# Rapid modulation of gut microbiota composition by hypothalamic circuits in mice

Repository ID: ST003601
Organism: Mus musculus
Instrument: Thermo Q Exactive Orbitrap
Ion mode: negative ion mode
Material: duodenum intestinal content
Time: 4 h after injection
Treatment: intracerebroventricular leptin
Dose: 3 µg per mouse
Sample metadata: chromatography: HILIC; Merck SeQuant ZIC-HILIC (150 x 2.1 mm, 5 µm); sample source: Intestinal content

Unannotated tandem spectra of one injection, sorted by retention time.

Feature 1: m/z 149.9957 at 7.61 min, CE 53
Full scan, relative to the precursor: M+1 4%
#Ion m/z;Int.
76.9745;222
91.9896;999
106.0060;273
149.9962;569

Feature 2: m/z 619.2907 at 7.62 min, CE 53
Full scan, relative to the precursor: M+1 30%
#Ion m/z;Int.
78.9595;999
91.9921;48
96.9710;51
152.9969;65
619.2930;216

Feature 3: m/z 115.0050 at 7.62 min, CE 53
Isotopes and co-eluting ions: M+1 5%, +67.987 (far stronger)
#Ion m/z;Int.
64.2998;799
76.9748;893
91.9924;889
92.8786;999

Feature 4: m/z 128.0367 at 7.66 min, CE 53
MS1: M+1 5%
#Ion m/z;Int.
62.0574;103
91.9915;557
96.0768;118
107.8681;116
128.0365;999

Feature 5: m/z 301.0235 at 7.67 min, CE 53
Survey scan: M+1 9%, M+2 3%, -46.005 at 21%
#Ion m/z;Int.
79.9578;999
91.9897;49
94.9818;164
106.9822;78
124.9927;325

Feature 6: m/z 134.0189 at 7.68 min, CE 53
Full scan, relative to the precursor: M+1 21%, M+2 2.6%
#Ion m/z;Int.
72.0178;677
75.1024;359
107.0377;408
116.0087;999
134.0185;459

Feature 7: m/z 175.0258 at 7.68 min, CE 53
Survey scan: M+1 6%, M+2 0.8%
#Ion m/z;Int.
87.0096;999
88.0130;940
91.9933;528
116.0085;451

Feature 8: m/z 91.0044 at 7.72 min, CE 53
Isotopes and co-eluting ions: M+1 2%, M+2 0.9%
#Ion m/z;Int.
70.8340;968
88.7090;999

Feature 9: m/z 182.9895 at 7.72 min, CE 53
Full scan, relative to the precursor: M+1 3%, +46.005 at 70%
#Ion m/z;Int.
68.9958;999
112.9871;244

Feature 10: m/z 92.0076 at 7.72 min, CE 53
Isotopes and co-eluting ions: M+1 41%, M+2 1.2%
#Ion m/z;Int.
50.3328;943
51.1895;936
56.9260;819
57.8472;999
61.7682;932
72.1860;924
75.1985;906
75.4533;868

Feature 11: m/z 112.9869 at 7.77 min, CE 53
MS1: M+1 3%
#Ion m/z;Int.
68.9959;999
91.9897;49

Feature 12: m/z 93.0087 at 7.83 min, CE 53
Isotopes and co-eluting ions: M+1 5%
#Ion m/z;Int.
51.0011;247
59.8903;300
65.0147;524
73.8962;329
93.0102;999

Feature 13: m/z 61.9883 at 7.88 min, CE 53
#Ion m/z;Int.
61.9883;999

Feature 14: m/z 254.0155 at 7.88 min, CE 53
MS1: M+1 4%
#Ion m/z;Int.
61.9883;999
91.9915;52

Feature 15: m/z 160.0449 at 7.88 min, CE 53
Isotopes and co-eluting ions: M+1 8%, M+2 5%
#Ion m/z;Int.
52.6912;613
75.0470;793
91.9918;999

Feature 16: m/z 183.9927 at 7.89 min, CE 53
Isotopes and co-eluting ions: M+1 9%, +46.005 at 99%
#Ion m/z;Int.
68.9959;999
69.9992;579
91.9904;166
113.9902;190
168.1591;103

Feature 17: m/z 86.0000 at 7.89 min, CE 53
#Ion m/z;Int.
50.1838;147
52.5261;121
61.3416;133
65.8932;140
70.3261;132
70.6298;131
76.2393;160
86.0000;999

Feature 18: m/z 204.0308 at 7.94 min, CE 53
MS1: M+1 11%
#Ion m/z;Int.
90.0358;176
91.0197;198
91.9924;158
116.0520;770
131.0389;341
132.0464;100
159.0341;363
160.0416;999
204.0309;127

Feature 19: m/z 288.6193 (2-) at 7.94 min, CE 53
#Ion m/z;Int.
79.9578;813
80.9656;94
91.9924;129
95.9529;42
96.9612;999
106.9823;54
288.6186;143
480.2794;216

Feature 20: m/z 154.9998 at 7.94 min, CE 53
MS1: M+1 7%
#Ion m/z;Int.
52.3332;300
52.7042;280
52.7069;287
55.0188;999
85.2564;316
90.8611;337
102.3556;379

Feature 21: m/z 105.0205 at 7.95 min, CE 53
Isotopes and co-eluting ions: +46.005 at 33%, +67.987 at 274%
#Ion m/z;Int.
59.0138;402
72.9933;519
75.0093;337
79.9785;202
105.0206;999

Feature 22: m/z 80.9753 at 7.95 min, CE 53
#Ion m/z;Int.
53.5832;911
66.0862;883
76.4164;999

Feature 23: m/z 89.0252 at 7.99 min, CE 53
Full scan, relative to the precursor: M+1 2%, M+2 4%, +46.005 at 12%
#Ion m/z;Int.
53.1501;13
55.3348;12
58.9387;14
71.0140;31
78.1204;15
89.0252;999

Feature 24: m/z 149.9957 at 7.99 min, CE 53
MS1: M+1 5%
#Ion m/z;Int.
91.9900;999
106.0061;586
143.9559;364
149.9958;458

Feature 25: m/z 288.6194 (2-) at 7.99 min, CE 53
#Ion m/z;Int.
79.9578;766
80.9657;71
96.9612;999
106.9823;55
288.6200;82
480.2802;166
481.2831;73

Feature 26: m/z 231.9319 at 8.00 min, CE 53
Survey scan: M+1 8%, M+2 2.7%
#Ion m/z;Int.
65.2623;312
82.1642;397
99.9269;999
114.4411;362

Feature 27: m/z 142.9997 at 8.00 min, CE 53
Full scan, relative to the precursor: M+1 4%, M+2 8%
#Ion m/z;Int.
62.8118;874
72.5962;821
126.7353;944
128.2993;999

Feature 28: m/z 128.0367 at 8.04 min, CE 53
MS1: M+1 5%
#Ion m/z;Int.
50.6861;120
51.1857;128
51.3691;102
51.5051;112
53.3693;111
64.7730;132
80.8322;139
128.0368;999

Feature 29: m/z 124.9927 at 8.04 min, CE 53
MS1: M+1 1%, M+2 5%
#Ion m/z;Int.
80.9657;999

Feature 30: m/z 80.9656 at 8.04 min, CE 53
#Ion m/z;Int.
50.5608;31
53.9863;24
65.6446;26
69.5895;26
80.9656;999

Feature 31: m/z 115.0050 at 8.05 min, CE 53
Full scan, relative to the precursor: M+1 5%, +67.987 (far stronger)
#Ion m/z;Int.
52.0433;455
65.5872;425
80.1244;441
91.9879;585
91.9926;999
104.6593;571

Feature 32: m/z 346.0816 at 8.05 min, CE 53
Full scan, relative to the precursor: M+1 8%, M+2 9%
#Ion m/z;Int.
54.9287;53
80.9656;999
91.9913;116
123.0893;67
130.0010;76
172.1464;67
268.2877;71
297.9628;72

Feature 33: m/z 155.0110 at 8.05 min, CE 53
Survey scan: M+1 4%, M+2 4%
#Ion m/z;Int.
54.3565;235
55.0190;344
56.4796;219
86.4426;254
89.1404;278
91.9933;375
105.5572;307
111.0215;999
135.5778;292
152.4580;294

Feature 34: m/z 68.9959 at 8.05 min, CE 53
#Ion m/z;Int.
62.0945;999

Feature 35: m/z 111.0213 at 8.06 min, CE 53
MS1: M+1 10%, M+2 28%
#Ion m/z;Int.
53.6884;276
58.8151;372
69.7471;308
70.8491;320
88.5497;333
103.7780;377
109.4238;344
111.0215;999

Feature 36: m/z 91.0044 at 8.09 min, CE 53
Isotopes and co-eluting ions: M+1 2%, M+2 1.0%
#Ion m/z;Int.
79.5262;999

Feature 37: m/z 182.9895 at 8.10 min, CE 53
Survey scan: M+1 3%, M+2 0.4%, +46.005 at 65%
#Ion m/z;Int.
68.9959;999
112.9871;241

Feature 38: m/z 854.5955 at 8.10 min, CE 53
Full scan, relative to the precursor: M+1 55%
#Ion m/z;Int.
78.9595;999
91.9924;496
134.0643;66
211.7799;77
283.2646;71
408.8058;71
530.6033;70
621.2938;73
794.5694;249
854.5990;379

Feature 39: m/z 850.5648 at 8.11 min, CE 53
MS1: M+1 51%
#Ion m/z;Int.
78.9595;999
91.9916;656
174.0764;88
187.9112;81
238.0905;96
249.1720;88
790.5435;199
807.0363;90
850.5660;320

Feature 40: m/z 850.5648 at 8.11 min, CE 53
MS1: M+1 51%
#Ion m/z;Int.
78.9594;999
91.9887;373
91.9937;269
358.3289;195
536.9337;194
792.5605;339

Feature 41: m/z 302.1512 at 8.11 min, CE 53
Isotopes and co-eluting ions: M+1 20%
#Ion m/z;Int.
55.1982;500
60.4121;452
91.9916;999
92.4994;546
123.2252;513
285.3976;686
288.4225;583
295.5477;587

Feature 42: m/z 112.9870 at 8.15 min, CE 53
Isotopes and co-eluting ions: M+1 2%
#Ion m/z;Int.
68.9958;999

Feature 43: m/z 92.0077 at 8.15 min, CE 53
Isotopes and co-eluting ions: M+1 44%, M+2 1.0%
#Ion m/z;Int.
61.9173;790
65.0034;969
89.0760;999

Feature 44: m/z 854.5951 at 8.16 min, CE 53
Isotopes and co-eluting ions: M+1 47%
#Ion m/z;Int.
78.9595;999
91.9913;129
102.0773;84
177.1352;85
251.0970;74
283.2644;90
453.1541;88
559.2155;82
795.5751;206

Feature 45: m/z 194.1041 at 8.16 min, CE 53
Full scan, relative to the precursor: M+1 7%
#Ion m/z;Int.
82.0205;315
91.9878;538
91.9939;999
161.8376;346

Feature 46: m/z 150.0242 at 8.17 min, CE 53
#Ion m/z;Int.
51.2404;348
51.7519;348
66.8807;370
77.5639;417
80.9657;999
91.9908;943
127.6881;431

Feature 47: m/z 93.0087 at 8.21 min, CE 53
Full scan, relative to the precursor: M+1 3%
#Ion m/z;Int.
53.7025;873
60.7798;777
63.3235;833
67.8659;887
68.9262;859
70.1580;859
77.1061;999

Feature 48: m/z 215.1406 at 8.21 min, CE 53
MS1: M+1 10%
#Ion m/z;Int.
60.0139;106
91.9927;362
93.8901;121
104.9106;114
116.0731;197
155.9363;107
171.1509;127
215.1409;999

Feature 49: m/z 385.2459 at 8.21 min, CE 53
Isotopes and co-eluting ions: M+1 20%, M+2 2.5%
#Ion m/z;Int.
56.0107;113
87.0570;175
91.9923;999
93.0443;146
116.0736;581
171.1523;291
201.1870;159
328.3014;149
385.2456;873

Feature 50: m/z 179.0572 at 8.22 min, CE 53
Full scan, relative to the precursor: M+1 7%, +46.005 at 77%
#Ion m/z;Int.
55.6353;645
59.0140;985
63.3326;812
71.0137;939
91.5460;765
91.9924;914
118.2100;999
130.2527;767
164.4121;806

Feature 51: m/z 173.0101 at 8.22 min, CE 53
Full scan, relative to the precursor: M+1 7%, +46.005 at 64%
#Ion m/z;Int.
71.0146;801
90.0005;832
91.9914;989
161.8053;999

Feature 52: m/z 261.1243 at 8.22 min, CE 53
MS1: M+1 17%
#Ion m/z;Int.
51.3917;713
69.1260;766
89.7709;757
95.9818;999
102.7935;813
140.8003;791
148.1391;878
164.5104;866
167.8614;756

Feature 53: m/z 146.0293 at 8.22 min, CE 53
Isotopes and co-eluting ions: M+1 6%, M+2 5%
#Ion m/z;Int.
52.0594;754
54.4804;864
89.9470;912
114.9213;999

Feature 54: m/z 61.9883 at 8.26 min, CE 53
#Ion m/z;Int.
61.9883;999

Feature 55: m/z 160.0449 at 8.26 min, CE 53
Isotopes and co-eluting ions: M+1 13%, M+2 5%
#Ion m/z;Int.
50.4872;732
79.6306;730
86.3957;755
88.6464;720
107.5867;762
140.0815;999
141.2451;904

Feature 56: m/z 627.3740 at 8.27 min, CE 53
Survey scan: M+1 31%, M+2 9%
#Ion m/z;Int.
73.0409;135
91.9905;611
129.1044;128
130.0888;119
139.0895;128
169.1002;97
183.1512;201
186.1252;146
227.1406;407
627.3768;999

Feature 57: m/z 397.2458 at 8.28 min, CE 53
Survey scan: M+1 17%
#Ion m/z;Int.
91.9914;564
92.0877;287
130.0891;267
248.2150;263
395.6769;335
397.2472;999

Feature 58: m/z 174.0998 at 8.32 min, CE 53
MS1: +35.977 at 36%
#Ion m/z;Int.
75.0133;494
91.9894;465
93.9870;270
156.0766;902
174.1002;999

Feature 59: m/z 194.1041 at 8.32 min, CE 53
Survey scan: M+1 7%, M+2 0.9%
#Ion m/z;Int.
54.0191;158
60.0638;188
91.9875;538
91.9939;999
119.8380;198

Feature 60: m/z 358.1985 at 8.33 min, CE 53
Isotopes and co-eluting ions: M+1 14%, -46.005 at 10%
#Ion m/z;Int.
62.8529;183
91.9874;334
91.9935;999
93.9117;182
158.5485;241
192.6282;183

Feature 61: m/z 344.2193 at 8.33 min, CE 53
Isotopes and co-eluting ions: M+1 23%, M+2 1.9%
#Ion m/z;Int.
74.0252;862
91.9913;984
129.1054;999
216.7899;593
344.2230;745

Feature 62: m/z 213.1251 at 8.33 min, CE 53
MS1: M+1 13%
#Ion m/z;Int.
62.8851;480
65.9635;506
91.9914;999
123.1211;545
180.0788;538
213.1257;939

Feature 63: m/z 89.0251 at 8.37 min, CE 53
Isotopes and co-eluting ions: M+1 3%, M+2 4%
#Ion m/z;Int.
55.0212;31
56.8916;34
70.0544;29
70.0948;35
71.0141;39
89.0251;999

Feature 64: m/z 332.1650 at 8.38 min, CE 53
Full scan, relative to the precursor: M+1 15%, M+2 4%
#Ion m/z;Int.
89.1043;158
91.9894;999
91.9956;365
113.0492;172
154.1398;177
290.1905;176
297.7239;190

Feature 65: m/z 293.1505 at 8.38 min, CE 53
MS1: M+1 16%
#Ion m/z;Int.
55.4205;798
80.1823;817
82.2009;684
84.1557;738
91.9900;999
92.4861;882
128.4719;799
149.5220;861
224.5339;811
232.7637;946

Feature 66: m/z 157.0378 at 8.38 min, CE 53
#Ion m/z;Int.
82.9391;301
91.9881;747
91.9941;852
97.0055;999

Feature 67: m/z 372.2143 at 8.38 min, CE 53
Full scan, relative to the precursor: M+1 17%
#Ion m/z;Int.
51.9018;742
74.9149;826
82.9514;813
94.0003;961
113.0798;896
125.9877;999
326.2799;974

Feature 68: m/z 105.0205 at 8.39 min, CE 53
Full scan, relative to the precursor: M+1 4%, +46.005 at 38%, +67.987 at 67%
#Ion m/z;Int.
66.8984;380
72.0292;345
91.9923;838
105.0206;999

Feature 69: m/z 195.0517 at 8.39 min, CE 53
#Ion m/z;Int.
67.0311;855
72.2484;838
73.2045;999
86.5396;824
103.0810;844

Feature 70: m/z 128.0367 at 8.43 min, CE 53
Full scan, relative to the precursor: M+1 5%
#Ion m/z;Int.
60.2597;123
76.3650;113
100.3544;131
128.0368;999

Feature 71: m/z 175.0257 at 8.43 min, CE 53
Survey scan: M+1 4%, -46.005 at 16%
#Ion m/z;Int.
87.0095;999
91.9895;565
91.9946;414
115.0051;554

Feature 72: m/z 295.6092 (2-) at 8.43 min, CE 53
#Ion m/z;Int.
79.9578;783
80.9658;78
91.9915;94
96.9612;999
106.9824;59
124.0090;45
295.6109;124
494.2604;137

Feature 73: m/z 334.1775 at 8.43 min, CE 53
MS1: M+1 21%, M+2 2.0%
#Ion m/z;Int.
51.0644;371
85.9221;379
91.9882;645
91.9935;708
129.0135;428
278.8919;367
334.1787;999

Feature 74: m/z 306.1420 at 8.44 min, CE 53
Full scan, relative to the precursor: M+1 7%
#Ion m/z;Int.
91.9915;405
97.0057;999
114.0326;580
275.2788;315

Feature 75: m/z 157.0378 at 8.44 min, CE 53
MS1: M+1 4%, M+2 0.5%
#Ion m/z;Int.
67.5088;524
80.8775;605
91.9926;999
107.4513;729
127.7675;710
142.0091;688

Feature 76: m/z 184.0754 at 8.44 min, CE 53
#Ion m/z;Int.
68.9959;999
69.9991;483
91.9916;380
130.0488;208
164.1666;194
174.8388;196

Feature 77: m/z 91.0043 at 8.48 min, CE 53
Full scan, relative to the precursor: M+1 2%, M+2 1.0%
#Ion m/z;Int.
49.9996;835
56.3102;999
57.0179;857
83.0232;988

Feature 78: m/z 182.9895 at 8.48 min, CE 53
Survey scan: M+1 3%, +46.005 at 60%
#Ion m/z;Int.
68.9959;999
112.9871;244

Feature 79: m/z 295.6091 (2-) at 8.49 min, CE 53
#Ion m/z;Int.
79.9578;809
80.9660;86
96.9611;999
106.9826;77
295.6122;74
494.2588;143
495.2632;52

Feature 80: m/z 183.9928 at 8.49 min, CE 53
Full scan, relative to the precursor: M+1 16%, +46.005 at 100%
#Ion m/z;Int.
68.9958;999
69.9993;614
70.9052;98
73.8946;108
80.1077;93
91.9924;105
113.9901;269

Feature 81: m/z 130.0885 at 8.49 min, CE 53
#Ion m/z;Int.
75.9869;180
77.8396;179
91.9929;208
95.2796;179
126.2464;209
130.0886;999

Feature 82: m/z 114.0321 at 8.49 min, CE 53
#Ion m/z;Int.
51.2745;837
53.0171;802
63.4076;915
86.4946;999

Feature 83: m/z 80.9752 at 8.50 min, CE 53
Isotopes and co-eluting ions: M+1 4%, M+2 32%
#Ion m/z;Int.
52.5429;933
57.0751;999
59.7665;934

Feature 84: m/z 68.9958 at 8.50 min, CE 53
#Ion m/z;Int.
54.0906;779
57.8157;999
58.4983;836

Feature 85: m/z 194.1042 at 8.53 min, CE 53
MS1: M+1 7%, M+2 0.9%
#Ion m/z;Int.
52.9026;899
55.6112;741
62.4981;979
66.4882;870
90.5668;976
112.8074;999
129.3618;956
139.1323;925
141.3520;932
155.7998;970

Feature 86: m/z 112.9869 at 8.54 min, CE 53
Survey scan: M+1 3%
#Ion m/z;Int.
68.9958;999

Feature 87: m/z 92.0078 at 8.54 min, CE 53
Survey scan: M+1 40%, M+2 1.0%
#Ion m/z;Int.
51.5300;622
53.4492;759
57.6487;765
63.2540;860
65.1376;751
89.3915;999

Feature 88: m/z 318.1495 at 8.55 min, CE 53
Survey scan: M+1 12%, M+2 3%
#Ion m/z;Int.
88.0415;380
91.9912;241
130.0889;384
318.1498;999

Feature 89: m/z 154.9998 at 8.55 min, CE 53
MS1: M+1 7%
#Ion m/z;Int.
53.9732;147
55.0189;999
91.9916;207
155.0005;220

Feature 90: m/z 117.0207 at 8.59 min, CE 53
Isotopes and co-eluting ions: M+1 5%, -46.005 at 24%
#Ion m/z;Int.
59.9977;44
73.0297;999
91.9890;102
99.0094;52
113.8577;52
117.0210;158

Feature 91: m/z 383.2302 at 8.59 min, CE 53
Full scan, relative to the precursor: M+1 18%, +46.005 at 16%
#Ion m/z;Int.
73.0413;590
74.0283;140
91.9901;570
114.0513;217
114.0574;999
182.0513;169
383.2333;681

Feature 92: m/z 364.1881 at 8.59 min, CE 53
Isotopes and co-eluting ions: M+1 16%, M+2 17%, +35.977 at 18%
#Ion m/z;Int.
73.0411;226
91.9892;137
129.1049;226
139.0894;100
147.0464;243
164.0729;270
186.1255;208
195.0389;105
233.1663;241
364.1886;999

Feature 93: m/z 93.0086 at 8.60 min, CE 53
#Ion m/z;Int.
51.1983;406
65.0147;595
66.5324;443
93.0103;999

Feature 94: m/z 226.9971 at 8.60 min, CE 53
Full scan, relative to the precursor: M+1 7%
#Ion m/z;Int.
56.0306;400
71.0138;878
87.9796;449
91.9925;999
92.9260;460
112.9893;944

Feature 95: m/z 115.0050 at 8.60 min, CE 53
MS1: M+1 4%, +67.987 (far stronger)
#Ion m/z;Int.
58.9041;858
71.0139;962
87.8966;788
91.9901;999

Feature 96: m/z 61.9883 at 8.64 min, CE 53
#Ion m/z;Int.
61.9884;999

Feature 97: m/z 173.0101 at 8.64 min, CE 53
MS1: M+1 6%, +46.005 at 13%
#Ion m/z;Int.
55.0190;521
62.9383;438
63.9681;475
71.0140;999
71.0929;512
91.9890;521
91.9936;640
96.9947;576
124.9896;729
142.9998;936

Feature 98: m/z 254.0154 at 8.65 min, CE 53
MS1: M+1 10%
#Ion m/z;Int.
61.9883;999
91.9914;96
170.0299;45
196.1511;45
225.0590;44

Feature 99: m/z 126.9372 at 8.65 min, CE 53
#Ion m/z;Int.
71.0205;235
82.9467;999
91.9907;575
94.0492;222

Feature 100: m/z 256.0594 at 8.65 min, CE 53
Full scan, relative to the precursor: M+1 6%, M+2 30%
#Ion m/z;Int.
69.8780;225
91.9874;289
91.9925;999
98.1283;284
205.0658;311

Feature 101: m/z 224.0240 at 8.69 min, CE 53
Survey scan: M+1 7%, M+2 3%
#Ion m/z;Int.
64.9623;68
79.9577;999
91.9896;151
124.0089;555

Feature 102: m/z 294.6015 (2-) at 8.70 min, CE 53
#Ion m/z;Int.
79.9578;616
80.9660;54
91.9905;62
96.9612;999
276.5975;43
356.5470;42
492.2428;205

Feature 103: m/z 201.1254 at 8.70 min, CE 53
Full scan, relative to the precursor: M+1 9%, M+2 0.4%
#Ion m/z;Int.
57.2483;167
61.6687;152
63.9356;190
74.7893;166
89.5895;205
91.9934;999
99.8145;199
153.0165;200
160.3079;187

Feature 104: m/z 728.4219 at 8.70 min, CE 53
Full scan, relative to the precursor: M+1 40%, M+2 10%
#Ion m/z;Int.
58.9965;115
91.9911;225
130.0890;304
203.0756;133
233.7853;125
341.0080;154
415.9205;134
527.0483;153
579.3539;142
728.4270;999

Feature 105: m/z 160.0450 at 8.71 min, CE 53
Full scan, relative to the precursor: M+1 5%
#Ion m/z;Int.
84.2829;589
84.6292;532
91.9893;999
97.5350;535
110.2381;501
141.2836;503
142.1704;544

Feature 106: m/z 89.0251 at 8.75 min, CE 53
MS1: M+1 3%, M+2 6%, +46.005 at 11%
#Ion m/z;Int.
52.5476;20
71.0141;24
71.3026;21
79.8145;19
85.4713;18
89.0252;999

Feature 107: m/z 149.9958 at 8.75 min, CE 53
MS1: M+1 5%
#Ion m/z;Int.
62.9162;157
91.9895;999
106.0059;169
119.0139;181
149.9956;217

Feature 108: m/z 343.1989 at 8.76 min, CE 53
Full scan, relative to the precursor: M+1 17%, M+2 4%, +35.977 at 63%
#Ion m/z;Int.
50.9728;243
58.9173;258
78.9192;303
86.0024;264
91.9885;454
91.9935;557
116.0734;504
149.8856;292
343.1982;999

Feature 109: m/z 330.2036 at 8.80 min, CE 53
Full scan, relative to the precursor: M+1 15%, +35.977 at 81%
#Ion m/z;Int.
58.0300;452
74.0252;704
91.9918;865
101.9881;589
129.1045;705
201.0872;689
330.2060;999

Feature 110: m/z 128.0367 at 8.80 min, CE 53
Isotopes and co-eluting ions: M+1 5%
#Ion m/z;Int.
52.9378;96
59.9601;105
85.0175;109
128.0369;999

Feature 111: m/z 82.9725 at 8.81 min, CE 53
#Ion m/z;Int.
51.0434;993
70.8491;999

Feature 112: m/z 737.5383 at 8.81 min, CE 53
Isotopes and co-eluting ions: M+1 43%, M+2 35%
#Ion m/z;Int.
78.9595;999

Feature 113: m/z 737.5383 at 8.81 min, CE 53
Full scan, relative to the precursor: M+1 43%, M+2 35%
#Ion m/z;Int.
78.9594;999
91.9899;45

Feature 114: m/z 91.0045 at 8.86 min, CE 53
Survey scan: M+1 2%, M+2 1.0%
#Ion m/z;Int.
52.1165;744
54.7687;817
62.9116;999
62.9489;843
71.3694;877
80.0884;908
87.3921;894

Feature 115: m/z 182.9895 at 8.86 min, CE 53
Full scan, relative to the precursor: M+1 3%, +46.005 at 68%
#Ion m/z;Int.
68.9959;999
112.9871;232

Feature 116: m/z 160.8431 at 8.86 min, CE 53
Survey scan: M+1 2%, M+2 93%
#Ion m/z;Int.
57.7053;22
59.3288;24
75.2347;35
86.6931;34
160.8436;999

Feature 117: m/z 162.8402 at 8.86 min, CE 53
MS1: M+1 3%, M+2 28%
#Ion m/z;Int.
91.9878;70
91.9934;52
92.9795;30
162.8406;999

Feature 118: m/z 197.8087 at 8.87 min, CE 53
#Ion m/z;Int.
61.9167;66
91.9904;131
91.9957;84
134.0278;80
160.8437;354
162.8405;999
197.8092;252
